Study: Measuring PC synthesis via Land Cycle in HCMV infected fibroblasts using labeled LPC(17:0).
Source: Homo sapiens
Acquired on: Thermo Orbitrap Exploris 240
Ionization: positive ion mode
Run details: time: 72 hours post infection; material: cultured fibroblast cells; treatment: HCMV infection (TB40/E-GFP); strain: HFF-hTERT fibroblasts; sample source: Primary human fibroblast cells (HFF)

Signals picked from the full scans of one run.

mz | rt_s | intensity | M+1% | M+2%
848.613 | 492 | 9.6e4 | - | -
771.637 | 493 | 2.1e5 | - | -
921.590 | 493 | 1.2e5 | - | -
850.553 | 493 | 1.0e5 | - | -
440.358 | 493 | 8.5e4 | - | -
410.348 | 493 | 8.2e4 | - | -
803.574 | 494 | 2.7e5 | - | -
615.496 | 494 | 2.2e5 | - | -
824.554 | 494 | 1.8e5 | - | -
694.634 | 494 | 1.6e5 | - | -
784.621 | 494 | 1.4e5 | - | -
910.550 | 494 | 9.1e4 | - | -
842.563 | 494 | 4.2e5 | 46 | -
848.636 | 494 | 3.6e5 | 47 | -
630.618 | 494 | 3.0e5 | 44 | -
876.669 | 494 | 2.8e5 | 59 | -
1138.818 | 494 | 2.0e5 | 63 | -
575.503 | 494 | 1.9e5 | 43 | -
1160.800 | 494 | 1.4e5 | - | -
858.659 | 494 | 1.3e5 | - | -
648.629 | 494 | 1.2e5 | - | -
900.650 | 494 | 1.2e5 | - | -
498.400 | 494 | 1.0e5 | - | -
762.527 | 494 | 9.7e4 | - | -
546.359 | 494 | 9.5e4 | - | -
610.410 | 494 | 9.2e4 | - | -
521.367 | 494 | 8.5e4 | - | -
835.526 | 494 | 7.3e4 | - | -
405.210 | 494 | 5.3e4 | - | -
1295.365 | 495 | 2.0e5 | 90 | -
1294.363 | 495 | 1.2e5 | - | -
514.395 | 495 | 6.3e4 | - | -
1014.560 | 496 | 5.6e4 | - | -
1389.896 | 496 | 4.8e4 | - | -
853.649 | 497 | 1.3e5 | - | -
868.603 | 497 | 1.2e5 | - | -
402.208 | 497 | 7.4e4 | - | -
865.650 | 498 | 4.2e5 | - | -
825.683 | 498 | 3.3e5 | 52 | -
843.593 | 498 | 7.7e4 | - | -
603.496 | 498 | 6.7e4 | - | -
382.171 | 498 | 6.1e4 | - | -
890.584 | 498 | 5.6e4 | - | -
778.572 | 499 | 2.8e5 | 58 | -
790.572 | 499 | 1.4e5 | - | -
847.624 | 499 | 1.1e5 | - | -
258.270 | 499 | 8.4e4 | - | -
825.619 | 499 | 2.2e5 | - | -
877.636 | 499 | 2.0e5 | 50 | -
780.634 | 499 | 1.2e5 | - | -
766.575 | 499 | 7.9e4 | - | -
846.597 | 499 | 6.4e4 | - | -
852.646 | 500 | 2.6e5 | - | -
786.681 | 500 | 2.4e5 | - | -
808.664 | 500 | 1.9e5 | 67 | -
720.650 | 500 | 1.7e5 | - | -
781.637 | 500 | 1.0e5 | - | -
641.546 | 501 | 4.9e5 | - | -
796.582 | 501 | 3.6e5 | 49 | -
893.623 | 501 | 3.2e5 | - | -
636.556 | 501 | 3.1e5 | 45 | -
822.636 | 501 | 3.0e5 | 51 | -
641.511 | 501 | 2.7e5 | 49 | -
601.520 | 501 | 2.4e5 | - | -
838.674 | 501 | 1.6e5 | - | -
898.639 | 501 | 1.5e5 | - | -
1211.037 | 501 | 1.5e5 | - | -
858.678 | 501 | 1.4e5 | - | -
823.158 | 501 | 1.1e5 | - | -
776.605 | 501 | 1.0e5 | - | -
763.592 | 501 | 7.3e4 | - | -
462.266 | 501 | 7.2e4 | - | -
790.654 | 501 | 6.4e4 | - | -
1215.991 | 502 | 3.8e5 | 93 | 33
597.509 | 502 | 3.3e5 | - | -
920.642 | 502 | 3.0e5 | 54 | -
594.582 | 502 | 2.7e5 | - | -
687.478 | 502 | 2.1e5 | - | -
616.563 | 502 | 1.7e5 | - | -
1000.765 | 502 | 1.4e5 | - | -
1009.767 | 502 | 1.4e5 | - | -
704.468 | 502 | 1.4e5 | - | -
965.623 | 502 | 1.1e5 | - | -
818.564 | 502 | 1.1e5 | - | -
670.561 | 502 | 1.0e5 | - | -
699.255 | 502 | 9.6e4 | - | -
933.633 | 502 | 8.5e4 | - | -
837.699 | 502 | 8.4e4 | - | -
892.669 | 502 | 5.7e4 | - | -
737.712 | 503 | 1.3e5 | - | -
912.600 | 503 | 8.4e4 | - | -
955.615 | 503 | 8.1e4 | - | -
836.166 | 503 | 2.7e5 | - | -
851.639 | 503 | 2.1e5 | - | -
823.639 | 503 | 1.7e5 | - | -
971.639 | 503 | 1.7e5 | 73 | -
664.624 | 503 | 1.6e5 | - | -
1244.024 | 503 | 1.2e5 | - | -
426.320 | 503 | 1.1e5 | - | -
810.636 | 503 | 7.5e4 | - | -
820.663 | 504 | 5.0e5 | 53 | -
663.496 | 504 | 3.8e5 | 48 | -
724.645 | 504 | 2.9e5 | 36 | -
806.605 | 504 | 2.7e5 | 52 | -
669.577 | 504 | 2.6e5 | - | -
894.628 | 504 | 2.6e5 | - | -
806.650 | 504 | 2.4e5 | 43 | -
839.679 | 504 | 2.0e5 | 50 | -
897.636 | 504 | 1.8e5 | - | -
872.637 | 504 | 1.7e5 | 57 | -
895.620 | 504 | 1.2e5 | - | -
961.611 | 504 | 1.2e5 | - | -
828.587 | 504 | 1.1e5 | - | -
625.540 | 504 | 9.3e4 | - | -
596.597 | 504 | 7.0e4 | - | -
767.576 | 504 | 6.4e4 | - | -
798.681 | 505 | 4.5e5 | 51 | -
313.274 | 505 | 2.2e5 | - | -
822.598 | 505 | 2.2e5 | 61 | -
670.634 | 506 | 4.4e5 | 54 | -
620.597 | 506 | 4.3e5 | 55 | -
748.622 | 506 | 3.0e5 | 47 | -
890.662 | 506 | 2.8e5 | 55 | -
844.579 | 506 | 1.4e5 | - | -
1039.628 | 506 | 6.8e4 | - | -
509.456 | 506 | 6.1e4 | - | -
891.746 | 506 | 6.0e4 | - | -
826.657 | 506 | 5.8e4 | - | -
844.665 | 507 | 1.1e5 | - | -
614.571 | 507 | 8.7e4 | - | -
846.678 | 508 | 2.4e5 | 54 | -
824.697 | 508 | 1.8e5 | 52 | -
551.551 | 508 | 1.7e5 | - | -
721.718 | 508 | 1.2e5 | - | -
889.648 | 508 | 5.8e4 | - | -
551.371 | 508 | 5.7e4 | - | -
706.645 | 508 | 5.5e4 | - | -
684.590 | 509 | 4.8e5 | 49 | -
380.352 | 509 | 3.5e5 | 18 | -
579.534 | 509 | 1.9e5 | 30 | -
749.712 | 509 | 1.8e5 | 41 | -
619.527 | 509 | 1.0e5 | - | -
538.539 | 509 | 8.2e4 | - | -
842.589 | 509 | 7.0e4 | - | -
698.665 | 509 | 5.7e4 | - | -
790.688 | 510 | 3.8e5 | 27 | -
868.668 | 510 | 1.4e5 | - | -
825.655 | 510 | 1.4e5 | - | -
776.642 | 510 | 1.0e5 | - | -
608.437 | 510 | 4.7e4 | - | -
641.511 | 510 | 4.5e4 | - | -
804.587 | 511 | 3.6e5 | 47 | -
596.598 | 511 | 1.9e5 | - | -
756.634 | 511 | 1.3e5 | 68 | -
531.462 | 511 | 5.2e4 | - | -
826.569 | 512 | 1.6e5 | 46 | -
1164.833 | 512 | 1.5e5 | 80 | -
339.289 | 512 | 1.4e5 | - | -
1186.815 | 512 | 1.2e5 | 61 | -
634.613 | 512 | 1.1e5 | - | -
633.485 | 512 | 9.8e4 | - | -
654.603 | 512 | 8.3e4 | - | -
682.634 | 512 | 8.3e4 | - | -
732.590 | 512 | 7.3e4 | - | -
791.636 | 512 | 6.7e4 | - | -
767.658 | 512 | 6.1e4 | - | -
371.316 | 512 | 5.2e4 | - | -
565.435 | 512 | 4.2e4 | - | -
867.666 | 512 | 5.1e5 | - | -
1369.384 | 512 | 1.3e5 | 132 | 101
744.553 | 512 | 9.3e4 | - | -
768.552 | 512 | 9.2e4 | - | -
1368.383 | 512 | 9.2e4 | - | -
716.558 | 512 | 5.6e4 | - | -
754.573 | 512 | 4.1e4 | - | -
747.733 | 513 | 4.2e5 | 51 | -
773.729 | 513 | 1.7e5 | 46 | -
808.621 | 513 | 1.3e5 | 43 | -
694.591 | 513 | 1.0e5 | - | -
546.360 | 513 | 7.8e4 | - | -
822.681 | 513 | 7.4e4 | - | -
872.613 | 513 | 6.2e4 | - | -
756.552 | 513 | 5.6e4 | - | -
832.583 | 513 | 4.5e4 | - | -
869.607 | 513 | 4.4e4 | - | -
850.631 | 514 | 1.5e5 | - | -
652.624 | 514 | 8.9e4 | - | -
673.612 | 514 | 7.0e4 | - | -
640.551 | 514 | 5.7e4 | - | -
660.353 | 514 | 4.5e4 | - | -
636.592 | 514 | 4.4e4 | - | -
835.526 | 515 | 5.2e4 | - | -
823.666 | 516 | 2.7e5 | 47 | -
622.613 | 516 | 1.2e5 | 52 | -
666.639 | 517 | 1.5e5 | - | -
590.587 | 517 | 1.0e5 | - | -
773.652 | 517 | 1.0e5 | - | -
848.613 | 517 | 8.5e4 | - | -
618.545 | 517 | 8.4e4 | - | -
866.743 | 517 | 7.6e4 | 49 | -
623.501 | 517 | 6.4e4 | - | -
632.634 | 517 | 3.9e5 | 47 | -
878.685 | 517 | 3.8e5 | 52 | -
850.652 | 517 | 3.7e5 | 50 | -
902.665 | 517 | 2.7e5 | 39 | -
782.650 | 517 | 1.7e5 | 61 | -
854.662 | 517 | 1.5e5 | 61 | -
856.703 | 517 | 1.4e5 | - | -
922.692 | 517 | 1.4e5 | 54 | -
899.801 | 517 | 1.3e5 | - | -
650.644 | 517 | 1.2e5 | - | -
877.689 | 517 | 1.2e5 | - | -
536.165 | 517 | 9.2e4 | - | -
892.638 | 517 | 8.1e4 | - | -
821.668 | 517 | 5.1e4 | - | -
410.348 | 517 | 5.0e4 | - | -
722.665 | 518 | 3.0e5 | 51 | -
860.675 | 518 | 2.1e5 | 69 | -
780.587 | 518 | 1.9e5 | 52 | -
686.572 | 518 | 7.4e4 | - | -
605.550 | 518 | 6.8e4 | - | -
758.605 | 519 | 4.7e5 | 51 | -
643.527 | 519 | 4.4e5 | 37 | -
828.703 | 519 | 4.3e5 | 30 | -
656.595 | 519 | 3.5e5 | 44 | -
800.652 | 519 | 1.6e5 | 45 | -
849.680 | 519 | 1.5e5 | - | -
760.622 | 519 | 6.0e4 | - | -
845.671 | 519 | 5.7e4 | - | -
516.332 | 519 | 5.1e4 | - | -
435.322 | 519 | 4.2e4 | - | -
730.613 | 520 | 4.5e5 | 57 | -
694.718 | 520 | 3.9e5 | 40 | -
603.535 | 520 | 3.3e5 | 50 | -
735.733 | 520 | 1.5e5 | 52 | -
680.702 | 520 | 1.2e5 | - | -
520.509 | 520 | 9.3e4 | - | -
713.586 | 520 | 7.1e4 | - | -
802.569 | 520 | 6.9e4 | - | -
714.589 | 520 | 5.5e4 | - | -
659.501 | 520 | 5.5e4 | - | -
399.338 | 520 | 5.0e4 | - | -
497.382 | 520 | 4.3e4 | - | -
426.342 | 520 | 4.3e4 | - | -
661.616 | 520 | 4.1e4 | - | -
662.572 | 521 | 3.1e5 | 44 | -
746.665 | 521 | 1.1e5 | 71 | -
820.701 | 521 | 1.0e5 | - | -
848.651 | 521 | 7.9e4 | - | -
684.650 | 521 | 7.1e4 | - | -
605.511 | 521 | 6.2e4 | - | -
490.316 | 521 | 4.3e4 | - | -
667.527 | 521 | 2.2e5 | - | -
807.607 | 521 | 5.7e4 | - | -
916.678 | 522 | 1.2e5 | 68 | -
892.759 | 522 | 9.0e4 | 60 | -
850.684 | 522 | 7.2e4 | - | -
884.754 | 522 | 5.3e4 | - | -
875.752 | 522 | 5.3e4 | - | -
429.240 | 522 | 5.3e4 | - | -
824.652 | 523 | 2.4e5 | - | -
808.665 | 523 | 2.2e5 | 46 | -
784.621 | 524 | 2.0e5 | 51 | -
790.655 | 524 | 1.5e5 | 49 | -
846.680 | 524 | 9.9e4 | 55 | -
548.504 | 524 | 8.7e4 | - | -
806.603 | 524 | 8.4e4 | - | -
381.297 | 524 | 4.8e4 | - | -
420.319 | 524 | 4.4e4 | - | -
840.573 | 524 | 4.1e4 | - | -
874.748 | 525 | 8.2e4 | - | -
730.538 | 525 | 4.7e4 | - | -
881.683 | 525 | 4.7e4 | - | -
706.613 | 526 | 1.8e5 | 50 | -
896.634 | 526 | 8.1e4 | - | -
772.273 | 526 | 4.8e4 | - | -
527.320 | 526 | 4.8e4 | - | -
814.711 | 526 | 2.7e5 | - | -
836.694 | 526 | 2.6e5 | - | -
642.618 | 526 | 7.4e4 | - | -
809.625 | 526 | 4.6e4 | - | -
830.603 | 527 | 7.0e4 | - | -
402.208 | 527 | 6.3e4 | - | -
593.466 | 527 | 4.7e4 | - | -
802.631 | 528 | 3.8e5 | 71 | 16
824.613 | 528 | 1.5e5 | 49 | -
846.595 | 528 | 7.3e4 | - | -
967.639 | 528 | 5.5e4 | - | -
762.558 | 528 | 4.8e4 | - | -
828.671 | 528 | 4.3e4 | - | -
906.671 | 529 | 2.2e5 | 33 | -
721.595 | 529 | 2.2e5 | - | -
874.652 | 529 | 1.8e5 | 54 | -
716.639 | 529 | 1.5e5 | - | -
1443.402 | 529 | 1.2e5 | 96 | -
800.733 | 529 | 7.8e4 | - | -
1442.400 | 529 | 7.4e4 | - | -
880.677 | 529 | 6.2e4 | - | -
209.201 | 529 | 4.4e4 | - | -
754.535 | 529 | 4.3e4 | - | -
749.729 | 530 | 1.9e5 | - | -
664.624 | 530 | 1.6e5 | 53 | -
922.659 | 530 | 1.4e5 | - | -
834.636 | 530 | 1.3e5 | 60 | -
586.592 | 530 | 1.1e5 | - | -
709.718 | 530 | 1.1e5 | - | -
681.602 | 530 | 1.1e5 | - | -
636.629 | 530 | 1.0e5 | - | -
740.639 | 530 | 8.2e4 | - | -
1235.362 | 530 | 7.1e4 | - | -
660.353 | 530 | 4.6e4 | - | -
828.647 | 530 | 4.8e5 | 55 | 15
892.678 | 530 | 3.6e5 | 60 | -
848.694 | 530 | 2.0e5 | 46 | -
850.667 | 530 | 1.3e5 | 63 | -
899.651 | 530 | 1.2e5 | - | -
973.655 | 530 | 1.1e5 | 62 | -
870.684 | 530 | 1.0e5 | - | -
732.499 | 530 | 8.1e4 | - | -
732.628 | 530 | 7.7e4 | - | -
335.279 | 530 | 5.6e4 | - | -
658.588 | 530 | 5.4e4 | - | -
844.724 | 530 | 5.3e4 | - | -
724.644 | 531 | 3.4e5 | 47 | -
669.577 | 531 | 2.8e5 | - | -
625.540 | 531 | 2.6e5 | - | -
826.712 | 531 | 2.3e5 | 53 | -
715.509 | 531 | 1.8e5 | 53 | -
850.628 | 531 | 1.7e5 | 56 | -
669.543 | 531 | 8.6e4 | - | -
258.270 | 531 | 7.7e4 | - | -
705.480 | 531 | 7.4e4 | - | -
872.610 | 531 | 6.5e4 | 75 | -
856.618 | 531 | 5.7e4 | - | -
905.668 | 532 | 4.3e5 | - | -
1296.147 | 532 | 1.4e5 | - | -
923.661 | 532 | 9.1e4 | - | -
577.518 | 532 | 6.9e4 | - | -
282.279 | 532 | 5.9e4 | - | -
735.733 | 533 | 5.0e5 | 43 | -
869.681 | 533 | 4.0e5 | - | -
686.584 | 533 | 3.2e5 | 38 | -
612.608 | 533 | 2.9e5 | 43 | -
863.696 | 533 | 2.6e5 | 48 | -
774.748 | 533 | 1.8e5 | - | -
895.639 | 533 | 1.6e5 | - | -
673.629 | 533 | 1.3e5 | - | -
793.755 | 533 | 1.3e5 | - | -
810.637 | 533 | 1.3e5 | 41 | -
738.598 | 533 | 1.2e5 | - | -
692.635 | 533 | 1.1e5 | - | -
695.610 | 533 | 1.1e5 | - | -
707.702 | 533 | 1.1e5 | - | -
733.698 | 533 | 9.9e4 | - | -
714.617 | 533 | 9.3e4 | - | -
798.681 | 533 | 8.0e4 | - | -
850.748 | 533 | 6.9e4 | - | -
692.666 | 534 | 1.7e5 | - | -
918.693 | 534 | 1.4e5 | - | -
1267.148 | 534 | 1.3e5 | 87 | -
761.729 | 534 | 1.2e5 | - | -
906.258 | 534 | 1.1e5 | - | -
712.580 | 534 | 7.0e4 | - | -
814.559 | 534 | 6.6e4 | - | -
825.700 | 534 | 5.9e4 | - | -
707.541 | 534 | 4.8e4 | - | -
490.316 | 534 | 4.6e4 | - | -
635.501 | 535 | 3.7e5 | 35 | -
341.305 | 535 | 3.1e5 | 26 | -
313.274 | 535 | 1.8e5 | - | -
826.668 | 535 | 1.4e5 | 60 | -
766.655 | 535 | 1.3e5 | 67 | -
339.345 | 535 | 1.1e5 | - | -
857.682 | 535 | 7.8e4 | - | -
684.649 | 535 | 3.1e5 | 41 | -
656.618 | 535 | 2.2e5 | 49 | -
687.514 | 535 | 1.2e5 | - | -
679.430 | 535 | 9.0e4 | - | -
288.922 | 535 | 7.5e4 | - | -
780.551 | 535 | 7.3e4 | - | -
597.545 | 535 | 6.8e4 | - | -
896.639 | 535 | 6.4e4 | - | -
696.650 | 536 | 8.5e4 | - | -
874.628 | 536 | 7.1e4 | - | -
302.305 | 536 | 4.1e4 | - | -
852.647 | 537 | 1.4e5 | 84 | -
784.665 | 537 | 8.9e4 | 73 | -
608.437 | 537 | 4.1e4 | - | -
606.618 | 538 | 2.9e5 | 35 | -
856.678 | 538 | 1.3e5 | - | -
624.629 | 539 | 4.9e5 | 50 | 10
664.587 | 539 | 2.4e5 | 47 | -
669.543 | 539 | 2.3e5 | 41 | -
748.681 | 539 | 8.7e4 | 63 | -
724.681 | 539 | 3.4e5 | 53 | -
668.655 | 539 | 1.6e5 | 29 | -
646.610 | 539 | 1.0e5 | 48 | -
339.289 | 539 | 8.7e4 | - | -
824.697 | 539 | 8.0e4 | - | -
710.665 | 539 | 6.9e4 | - | -
